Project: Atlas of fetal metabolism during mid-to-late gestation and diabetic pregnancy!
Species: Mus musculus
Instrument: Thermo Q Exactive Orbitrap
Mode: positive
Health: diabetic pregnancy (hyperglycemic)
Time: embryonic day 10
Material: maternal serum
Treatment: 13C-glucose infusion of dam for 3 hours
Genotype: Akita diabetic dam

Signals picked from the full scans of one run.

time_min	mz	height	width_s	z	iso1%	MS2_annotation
2.03	138.1273	4.9e5	15	-	-
2.03	285.1322	4.4e5	17	-	-
2.03	276.1448	4.2e5	8	-	-
2.03	426.3196	4.2e5	8	-	-
2.07	200.1446	3.3e6	24	1	22
2.07	187.1436	3.3e6	24	-	-
2.07	304.2596	1.0e6	41	-	-
2.07	192.2273	9.1e5	14	-	-
2.12	114.0913	1.2e6	24	-	-
2.12	118.0861	6.9e5	20	-	-
2.17	385.3408	4.5e5	78	-	-
2.22	198.0519	9.4e6	21	1	5	C5H13NO5P+
2.22	181.0255	5.9e6	21	1	6
2.22	151.0960	2.4e6	27	1	5
2.22	168.1225	1.7e6	27	1	7
2.22	462.2960	5.8e5	18	-	-
2.22	251.1017	4.0e5	51	-	-
2.27	173.1280	4.9e5	27	-	-
2.27	222.0518	4.8e5	27	-	-
2.37	208.1537	1.8e6	42	1	12
2.42	192.1314	5.2e5	18	-	-
2.47	282.3295	7.0e5	43	-	-
2.53	282.2305	5.6e5	18	-	-
2.62	123.0551	1.2e7	27	1	7	C6H6N2O [M+H]+
2.62	202.1795	2.5e6	36	1	12	C11H24NO2+
2.62	282.4066	5.3e5	12	1	16
2.62	247.1068	5.2e5	49	-	-
2.67	282.2231	4.3e5	39	1	19
2.77	153.0654	6.1e6	30	1	8	C7H8N2O2 [M+H]+
2.77	148.0422	3.2e6	43	1	5
2.82	162.0578	1.7e6	52	1	7	C6H12NO2S+
2.82	309.3250	6.6e5	42	1	21
2.87	146.0266	2.1e6	34	1	6	C5H8NO2S+
2.93	144.0651	5.1e5	44	1	7
2.98	281.2942	4.7e5	44	-	-
3.03	232.1535	4.1e5	47	1	12
3.29	206.0805	1.2e6	31	1	12	Indolelactic acid, C11H11NO3 [M+H]+
3.55	134.0267	2.1e6	29	1	4
3.55	220.1172	1.4e6	45	1	9	pantothenic acid, C9H17NO5 [M+H]+
3.55	134.0597	6.2e5	19	1	8
3.60	239.1381	4.3e5	132	1	12	C12H19N2O3+
3.66	173.0916	7.5e5	39	1	8
3.83	258.1690	5.5e5	14	1	13
3.94	114.0661	1.3e7	26	1	4
3.94	192.0682	9.1e5	23	1	7	C7H14NO3S+
3.99	166.0856	3.4e7	13	1	11	C9H12NO2+
3.99	158.1171	4.6e6	32	1	9
3.99	132.0652	9.0e5	26	1	7	C5H10NO3+
3.99	229.1538	4.6e5	39	1	12
4.04	114.0551	4.3e5	32	1	6
4.04	141.0654	4.2e5	32	1	8
4.09	120.0806	4.6e6	19	1	9	C8H10N+
4.09	208.1173	2.3e6	29	1	25	C8H18NO5+
4.09	214.1372	6.8e5	29	-	-
4.09	294.1534	5.3e5	29	1	32
4.09	377.1724	4.8e5	19	1	18
4.09	166.1096	4.3e5	16	1	10
4.20	88.0759	1.8e6	10	-	-
4.26	154.1069	1.2e6	19	1	6
4.31	88.0760	6.2e6	13	1	5
4.31	137.0804	3.4e6	23	1	5
4.37	104.0707	1.0e6	156	-	-
4.42	112.0505	1.4e6	22	1	5
4.42	228.0970	1.3e6	22	1	12
4.42	86.0967	9.9e5	13	1	7
4.42	234.0761	7.2e5	161	1	8
4.47	144.1014	1.3e7	29	1	8
4.53	132.1015	3.5e7	41	1	0
4.53	133.1049	2.6e6	41	1	3
4.53	86.0967	1.2e6	35	1	6
4.53	209.0913	7.4e5	26	1	10
4.63	204.1223	5.4e7	32	1	10	C9H18NO4+
4.63	198.0867	6.7e5	32	1	9	N-Acetylhistidine, C8H11N3O3 [M+H]+
4.68	121.0718	1.5e7	32	1	8
4.74	204.1547	5.0e5	22	1	11
4.79	118.0861	4.8e7	13	1	8
4.79	204.2006	4.0e5	22	1	9
4.85	118.1004	8.5e5	13	-	-
4.90	118.0861	7.4e7	19	1	0
4.95	248.1482	1.4e6	28	1	12	CAR 4:0;O, C11H21NO5 [M+H]+
4.95	118.1205	9.2e5	22	1	6
4.95	118.0905	5.1e5	25	1	17
5.00	150.0578	2.0e7	25	1	6	Methionine, C5H11NO2S [M+H]+
5.00	133.0314	1.4e6	25	1	5
5.00	118.0717	8.5e5	19	1	5
5.00	118.0992	8.0e5	12	1	5
5.00	118.0896	4.4e5	22	-	-
5.05	227.0782	1.2e6	19	1	13
5.05	189.0863	7.5e5	28	1	16	Aceglutamide, C7H12N2O4 [M+H]+
5.10	409.1853	1.8e6	15	1	25	C22H25N4O4+
5.15	205.0964	1.9e7	22	1	12	C11H13N2O2+
5.15	188.0700	6.9e6	25	1	13
5.15	416.1831	7.8e5	25	1	18
5.15	146.0595	5.2e5	25	1	9
5.21	134.1171	9.2e6	28	1	0	Diisopropanolamine, C6H15NO2 [M+H]+
5.21	135.1205	6.1e5	28	1	6
5.26	138.0545	2.7e6	25	1	7	C7H8NO2+
5.26	147.0759	5.4e5	22	1	6
5.31	405.1404	4.9e6	19	1	18
5.31	350.1018	1.6e6	22	1	13
5.31	139.0497	7.9e5	22	1	6
5.36	401.0956	3.9e6	16	1	12	C10H27O12P2+
5.36	332.1454	2.7e6	19	1	12
5.36	304.1143	1.9e6	22	1	10
5.36	223.0333	1.6e6	34	1	6
5.36	121.0718	7.3e5	16	-	-
5.36	261.0836	4.5e5	16	1	8
5.42	201.0516	2.0e7	22	1	6
5.42	423.0773	2.5e6	25	1	12
5.42	218.0780	1.2e6	22	1	5
5.42	244.0918	5.8e5	25	1	10
5.42	434.1202	4.8e5	34	1	15
5.47	148.0963	1.4e6	22	1	6
5.47	348.1403	4.6e5	22	1	12
5.52	318.1299	8.8e6	19	1	11
5.52	104.0707	2.3e6	34	1	5
5.57	170.0918	8.6e6	31	1	8
5.57	330.1298	1.8e6	18	1	12
5.62	118.0861	3.4e7	22	1	6
5.62	72.0812	1.1e6	15	1	6
5.62	329.1725	5.1e5	25	1	12
5.67	130.0859	7.1e6	18	1	8	C6H12NO2+
5.88	116.1035	8.2e5	29	1	9
5.88	116.0561	7.6e5	16	1	7
5.88	316.1141	5.0e5	19	1	11
5.93	327.1569	1.4e6	25	1	14
5.93	189.1226	1.3e6	22	1	9
5.93	116.0837	1.1e6	13	1	8
5.93	116.0662	6.7e5	25	1	5
5.93	116.0364	4.6e5	16	1	16
5.99	116.0705	9.8e7	19	1	0
5.99	117.0737	6.8e6	19	1	15
5.99	231.1330	1.6e6	19	1	13	C10H19N2O4+
5.99	70.0656	6.3e5	19	1	8
6.04	116.0843	1.3e6	19	1	7
6.04	248.1230	1.2e6	19	1	11
6.04	116.0378	1.1e6	13	1	7
6.04	229.1538	4.4e5	22	1	12
6.10	133.0604	7.0e6	25	1	7
6.10	115.0503	1.9e6	22	1	12
6.10	116.0578	4.3e5	13	-	-
6.15	182.0806	7.0e6	22	1	10	C9H12NO3+
6.15	146.0807	5.6e5	22	1	8	C6H12NO3+
6.15	118.0772	5.1e5	16	-	-
6.15	136.0753	4.8e5	22	1	9	C8H10NO+
6.15	155.0422	4.6e5	19	1	6
6.15	165.0541	4.4e5	22	1	9
6.25	122.0810	3.5e6	19	1	4
6.25	333.1675	4.4e5	19	1	11
6.30	162.1119	4.8e7	19	1	8	C7H16NO3+
6.30	160.1328	1.5e7	19	1	9
6.30	166.0527	1.0e6	16	1	6	Methionine sulfoxide, C5H11NO3S [M+H]+
6.30	146.1171	9.5e5	19	1	9	C7H16NO2+
6.30	234.0761	7.7e5	64	1	8
6.36	191.1020	1.5e6	16	1	8	C7H15N2O4+
6.36	203.1384	6.5e5	19	1	10
6.41	175.1072	8.5e6	19	1	8
6.41	197.0890	7.0e5	16	1	7
6.46	148.0600	4.4e5	19	1	5
6.57	104.0707	3.3e6	26	1	5	C4H10NO2+
6.68	284.1327	7.4e5	31	1	14	C10H22NO8+
6.68	169.0351	6.4e5	13	-	-
6.73	241.1285	9.9e5	16	1	10
6.73	205.0676	4.0e5	19	1	15
6.79	183.0858	1.2e6	15	1	16
6.84	282.1171	5.1e6	18	1	29	C10H20NO8+
6.84	159.0507	2.8e6	15	1	5	C4H7N4O3+
6.84	252.1067	2.3e6	18	-	-
6.84	288.1372	1.6e6	18	1	5
6.84	253.1101	8.2e5	18	-	-
6.84	258.1268	7.9e5	18	1	12
6.84	134.0808	7.8e5	18	-	-
6.84	302.0695	7.7e5	18	1	18
6.84	255.1167	7.2e5	18	1	26
6.84	285.1272	6.4e5	18	1	23
6.84	254.1134	6.0e5	18	-	-
6.84	148.0963	4.8e5	18	-	-
6.84	192.0649	4.3e5	18	-	-
6.88	198.0965	4.5e7	15	1	18
6.88	201.1066	4.4e6	18	1	21
6.88	180.0861	4.4e6	18	1	19
6.88	163.0595	2.8e6	15	1	15
6.88	713.0639	2.1e6	15	1	8
6.88	711.0668	1.8e6	15	1	8
6.88	181.0326	1.2e6	22	1	5
6.88	717.0579	9.2e5	15	1	6
6.88	709.0697	8.7e5	15	1	7
6.88	145.0490	8.0e5	15	1	16
6.88	223.0915	6.3e5	15	-	-
6.88	142.0470	6.2e5	12	-	-
6.88	304.0989	6.0e5	18	1	33
6.88	239.1380	5.3e5	53	1	16
6.88	162.0755	4.3e5	42	1	18
6.88	183.0961	4.3e5	36	-	-
6.94	212.0942	3.2e7	31	1	7	C7H18NO4S+
6.94	204.1166	7.3e6	15	1	1
6.94	300.1276	2.5e6	15	1	24	C10H22NO9+
6.94	205.0812	1.6e6	15	1	7
6.94	186.1061	9.4e5	45	-	-
6.94	120.0520	6.0e5	9	-	-
6.94	158.1534	5.8e5	24	1	9
6.94	120.0300	5.8e5	18	-	-
6.94	120.0802	5.7e5	15	-	-
6.94	194.0840	4.6e5	134	1	9
6.99	120.0653	6.1e7	18	1	0	C4H10NO3+
6.99	102.0551	3.8e6	18	1	4
6.99	121.0686	2.8e6	18	1	12
6.99	74.0605	1.3e6	18	-	-
7.04	156.0762	7.3e7	9	1	9	C6H9N3O2 [M+H]+
7.04	318.1281	1.1e6	22	1	31
7.04	219.0466	6.4e5	18	1	24
7.04	120.0791	4.8e5	12	-	-
7.09	110.0713	4.2e6	21	1	6	C5H8N3+
7.09	383.0849	1.4e6	19	1	12
7.09	156.0238	9.5e5	16	-	-
7.09	156.0980	8.5e5	18	1	6
7.09	156.0709	7.0e5	16	-	-
7.09	405.0668	6.3e5	19	1	11
7.09	156.0695	6.0e5	21	-	-
7.09	156.0829	5.5e5	16	-	-
7.14	132.0657	1.6e7	12	1	7
7.14	258.1090	7.1e6	15	1	9	C8H21NO6P+
7.14	157.0734	9.9e5	16	1	7
7.14	156.0551	8.5e5	21	-	-
7.14	156.0958	6.8e5	15	1	7
7.14	156.0258	6.4e5	18	-	-
7.14	156.1291	6.1e5	12	-	-
7.14	391.0995	5.0e5	21	-	-
7.14	244.0781	4.5e5	24	1	28
7.19	203.0518	7.3e6	30	1	23
7.19	284.0786	4.8e6	21	1	26
7.19	209.0719	2.3e6	21	-	-
7.19	290.0986	1.4e6	21	-	-
7.19	206.0619	8.8e5	27	1	22
7.19	287.0886	6.2e5	21	1	21
7.19	383.1140	5.6e5	18	-	-
7.19	219.0257	5.4e5	33	1	22
7.19	386.1441	4.4e5	24	-	-
7.24	148.0033	5.5e5	33	-	-
7.29	93.0652	3.6e6	18	-	-
7.29	270.1171	3.3e6	18	-	-
7.29	133.0734	3.0e6	12	1	5
7.29	132.0917	1.5e6	12	1	8
7.29	271.1204	1.1e6	18	-	-
7.29	276.1372	1.0e6	18	1	12
7.29	273.1271	9.9e5	18	1	26
7.29	272.1238	9.0e5	18	-	-
7.29	132.0851	5.1e5	18	-	-
7.29	132.0889	4.1e5	21	-	-
7.34	132.0763	2.8e8	18	1	5	Creatine, C4H9N3O2 [M+H]+
7.34	90.0552	2.1e7	15	1	11
7.34	309.1277	5.0e6	21	-	-
7.34	310.1311	1.8e6	21	-	-
7.34	215.0687	1.8e6	18	1	14
7.34	315.1478	1.7e6	18	1	16
7.34	311.1344	1.5e6	18	-	-
7.34	312.1378	1.1e6	21	-	-
7.34	147.1219	8.3e5	33	-	-
7.34	230.0948	8.1e5	21	-	-
7.34	263.1451	5.0e5	15	-	-
7.38	132.0367	2.6e6	15	1	5
7.38	132.0928	2.6e6	15	1	5
7.38	132.1151	1.5e6	15	1	10
7.38	147.0937	1.1e6	9	-	-
7.38	132.0954	1.0e6	18	1	12
7.38	132.0695	5.2e5	18	-	-
7.38	465.0969	4.2e5	18	1	26
7.44	126.0217	1.4e7	18	1	2
7.44	147.0557	2.3e6	21	1	16
7.44	251.0354	2.2e6	21	1	3
7.44	147.0691	1.5e6	15	-	-
7.44	143.0481	1.1e6	21	-	-
7.44	147.0675	5.8e5	24	-	-
7.44	132.0865	5.1e5	24	-	-
7.44	376.0494	4.8e5	18	-	-
7.44	108.0113	4.7e5	18	-	-
7.44	501.0638	4.4e5	15	-	-
7.44	626.0777	4.4e5	15	-	-
7.49	130.0496	3.4e7	15	1	17
7.49	150.0858	7.8e6	15	1	6
7.49	147.0820	1.8e6	21	-	-
7.49	147.0807	1.2e6	18	-	-
7.49	348.0686	4.8e5	21	-	-
7.54	147.0758	2.5e8	21	1	15	Glutamine, C5H10N2O3 [M+H]+
7.54	148.0731	2.0e6	18	1	15
7.54	84.0446	9.8e5	15	1	12
7.54	101.0710	5.5e5	21	1	14
7.59	133.0797	3.2e6	12	-	-
7.59	147.0710	1.9e6	12	-	-
7.59	169.0576	1.1e6	12	1	14
7.59	293.1441	9.7e5	15	1	29
7.59	147.0646	5.8e5	21	-	-
7.59	147.0994	5.1e5	18	-	-
7.63	133.0602	4.9e6	18	1	4
7.63	190.1178	2.3e6	21	1	7
7.63	147.0272	1.2e6	12	-	-
7.63	155.0419	4.2e5	9	-	-
7.69	177.0864	2.3e6	15	1	6
7.69	363.1493	5.7e5	12	-	-
7.69	239.0628	5.1e5	12	-	-
7.74	249.1072	2.0e7	15	1	10	C9H17N2O6+
7.74	446.1849	3.3e6	15	1	16	C16H32NO13+
7.74	316.0822	1.1e6	12	-	-
7.74	219.0968	7.9e5	12	1	17
7.74	104.0707	7.7e5	88	1	6
7.74	134.0444	7.5e5	21	-	-
7.78	217.0812	1.0e7	15	1	9	C8H13N2O5+
7.78	308.0899	6.5e5	27	1	14
7.78	292.1130	5.0e5	12	-	-
7.78	189.0864	4.1e5	15	-	-
7.83	511.1064	2.1e6	15	1	33	C22H23O14+
7.83	288.0739	2.0e6	21	1	26	C8H18NO8S+
7.83	292.9603	1.0e6	24	1	10
7.83	190.0704	8.0e5	18	1	18
7.83	517.1266	6.4e5	15	-	-
7.88	331.0434	1.4e8	15	1	11
7.88	661.0799	1.6e7	15	1	22
7.88	372.0699	1.3e7	15	1	14
7.88	496.0618	6.3e6	12	2	33
7.88	349.0540	3.4e6	15	1	11	C16H13O9+
7.88	335.0362	3.0e6	15	1	11
7.88	293.0447	1.5e6	18	1	11
7.88	293.2288	1.2e6	25	1	12
7.88	73.4528	8.6e5	12	-	-
7.88	293.1105	7.9e5	21	1	24
7.88	661.5816	7.3e5	12	-	-
7.88	665.0726	6.5e5	12	1	28
7.88	353.0250	5.5e5	18	-	-
7.88	826.0986	4.5e5	15	2	55
7.88	293.1629	4.0e5	18	-	-
7.93	293.0966	2.3e8	21	1	11	EDTA, C10H16N2O8 [M+H]+
7.93	488.0730	2.0e6	12	2	51
7.93	106.0499	1.8e6	18	1	6
7.93	160.0599	1.4e6	21	1	7	C6H10NO4+
7.93	186.5388	1.4e6	15	2	14
7.93	436.0858	1.0e6	15	1	12
7.93	390.0803	7.9e5	15	-	-
7.93	653.0911	7.9e5	12	2	74
7.93	331.2038	7.6e5	18	-	-
7.93	330.8880	6.0e5	18	-	-
7.93	975.1384	5.7e5	12	1	63
7.93	623.1330	5.1e5	15	1	35
7.93	73.2735	4.3e5	21	-	-
7.98	645.1025	8.3e6	15	1	35
7.98	293.0830	1.7e6	21	-	-
7.98	293.1138	1.6e6	21	1	12
7.98	148.0599	1.0e6	18	-	-
7.98	498.0570	6.3e5	21	-	-
7.98	293.0745	6.0e5	21	-	-
7.98	645.6039	4.6e5	12	-	-
7.98	293.1188	4.6e5	21	-	-
7.98	102.0542	4.1e5	21	-	-
8.04	315.0661	7.9e7	19	1	23
8.04	629.1250	3.1e6	16	1	50
8.04	184.0728	2.0e6	19	1	6	C5H15NO4P+
8.04	499.0572	1.5e6	15	1	13
8.04	497.0543	5.6e5	9	-	-
8.04	959.1614	4.1e5	15	1	71
8.09	293.0364	5.3e5	31	-	-
8.14	176.1025	2.5e7	16	1	17	Citrulline, C6H13N3O3 [M+H]+
8.14	159.0760	3.6e6	16	1	16	C6H11N2O3+
8.14	118.0610	6.1e5	13	-	-
8.19	162.0756	1.3e6	16	1	7
8.19	346.0082	4.3e5	19	-	-
8.25	317.0548	7.8e5	22	1	10
8.25	176.0550	4.4e5	26	-	-
8.30	355.0100	1.2e6	16	1	8
8.30	359.0055	4.0e5	16	-	-
8.35	173.0206	6.4e5	16	-	-
8.40	235.0916	3.5e7	19	1	9
8.40	276.1181	2.7e6	16	1	23	C10H18N3O6+
8.40	350.0139	1.7e6	16	-	-
8.46	349.0162	1.7e6	16	-	-
8.46	192.0320	8.7e5	19	1	13
8.46	351.0107	6.1e5	16	1	14
8.57	241.0303	1.7e6	16	1	5	Cystine, C6H12N2O4S2 [M+H]+
8.57	212.0428	5.1e5	16	-	-
8.62	176.0661	6.0e5	16	1	11
8.68	372.1888	4.3e5	26	-	-
8.73	263.0864	4.5e5	16	1	9	C9H15N2O7+
8.84	315.0779	8.7e6	55	1	11
8.84	142.0261	6.5e5	16	-	-
9.00	307.1123	1.0e6	26	1	12	C11H19N2O8+
9.06	293.1529	4.3e5	16	-	-
9.16	192.0497	4.9e6	16	1	6
9.16	146.0444	4.9e5	16	-	-	C5H8NO4+
9.22	214.0315	7.1e5	16	-	-
9.33	413.0426	4.7e5	35	1	27
9.43	104.1070	2.6e6	9	-	-
9.43	337.1704	1.7e6	16	1	30
9.43	309.1644	5.9e5	16	1	29
9.43	343.1904	5.3e5	13	-	-
9.54	427.0930	5.4e5	12	-	-
9.54	607.1548	4.7e5	21	1	40
9.59	104.1071	7.2e6	15	1	6
9.59	331.0438	2.4e6	31	1	14
9.59	293.0275	1.6e6	15	-	-
9.64	293.0893	1.0e8	12	-	-
9.64	293.0844	4.1e7	12	-	-
9.64	102.0543	2.7e6	21	1	5
